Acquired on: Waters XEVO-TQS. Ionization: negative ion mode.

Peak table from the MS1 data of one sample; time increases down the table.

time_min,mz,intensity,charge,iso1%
8.73,787.897,3.0e7,-,-
8.73,727.656,2.8e7,-,-
8.73,727.400,2.8e7,-,-
8.73,727.335,2.8e7,-,-
8.73,727.527,2.7e7,-,-
8.73,789.690,2.7e7,-,-
8.73,727.464,2.6e7,-,-
8.73,727.271,2.5e7,-,-
8.73,326.231,2.4e7,-,-
8.73,326.167,2.4e7,-,-
8.73,727.592,2.4e7,-,-
8.73,727.207,2.3e7,-,-
8.73,727.720,2.3e7,-,-
8.73,727.079,2.1e7,-,-
8.73,727.143,2.1e7,-,-
8.73,728.104,2.0e7,-,-
8.73,727.976,1.9e7,-,-
8.73,727.784,1.8e7,-,-
8.73,727.848,1.8e7,-,-
8.73,728.168,1.8e7,-,-
8.73,728.296,1.7e7,-,-
8.73,728.360,1.7e7,-,-
8.73,728.040,1.6e7,-,-
8.73,727.015,1.6e7,-,-
8.73,728.232,1.5e7,-,-
8.73,726.951,1.5e7,-,-
8.73,816.129,1.4e7,-,-
8.73,728.424,1.4e7,-,-
8.73,326.551,1.4e7,-,-
8.73,326.615,1.3e7,-,-
8.73,340.318,1.1e7,-,-
8.73,339.997,1.1e7,-,-
8.73,728.744,1.0e7,-,-
8.77,61.827,3.0e7,-,-
8.77,296.970,2.8e7,-,-
8.77,339.613,2.4e7,-,-
8.77,745.517,1.6e7,-,-
8.77,745.389,1.4e7,-,-
8.77,338.589,1.3e7,-,-
8.77,745.133,1.3e7,-,-
8.77,745.325,1.3e7,-,-
8.80,297.418,2.0e7,-,-
8.80,311.889,1.7e7,-,-
8.80,311.953,1.5e7,-,-
8.80,843.017,1.4e7,-,-
8.80,340.126,1.1e7,-,-
8.84,297.162,2.9e7,-,-
8.84,168.454,2.9e7,-,-
8.84,297.354,2.5e7,-,-
8.84,843.401,2.5e7,-,-
8.84,326.103,2.3e7,-,-
8.84,843.273,2.3e7,-,-
8.84,339.677,2.3e7,-,-
8.84,843.465,2.2e7,-,-
8.84,843.337,2.2e7,-,-
8.84,843.529,2.1e7,-,-
8.84,843.593,2.0e7,-,-
8.84,843.145,2.0e7,-,-
8.84,828.869,1.6e7,-,-
8.84,828.933,1.6e7,-,-
8.84,843.721,1.6e7,-,-
8.84,339.741,1.5e7,-,-
8.84,843.081,1.5e7,-,-
8.84,829.317,1.3e7,-,-
8.84,767.923,1.1e7,-,-
8.84,212.959,1.1e7,-,-
8.87,311.632,3.1e7,-,-
8.87,169.351,2.9e7,-,-
8.87,62.147,2.6e7,-,-
8.87,747.309,2.5e7,-,-
8.87,747.373,2.5e7,-,-
8.87,311.697,2.3e7,-,-
8.87,747.437,2.2e7,-,-
8.87,747.501,2.2e7,-,-
8.87,747.629,2.2e7,-,-
8.87,326.359,2.1e7,-,-
8.87,311.761,2.0e7,-,-
8.87,169.415,2.0e7,-,-
8.87,746.989,1.9e7,-,-
8.87,312.145,1.8e7,-,-
8.87,62.275,1.7e7,-,-
8.87,746.925,1.7e7,-,-
8.87,747.693,1.6e7,-,-
8.87,747.885,1.6e7,-,-
8.87,312.273,1.6e7,-,-
8.87,747.758,1.5e7,-,-
8.87,212.895,1.4e7,-,-
8.87,212.831,1.2e7,-,-
8.87,339.805,1.1e7,-,-
8.87,213.087,1.1e7,-,-
8.90,747.565,2.5e7,-,-
8.90,747.245,2.3e7,-,-
8.90,747.181,2.2e7,-,-
8.90,747.117,2.1e7,-,-
8.90,776.310,1.9e7,-,-
8.90,747.053,1.9e7,-,-
8.90,312.017,1.7e7,-,-
8.90,745.197,1.4e7,-,-
8.90,168.390,1.4e7,-,-
8.90,747.950,1.2e7,-,-
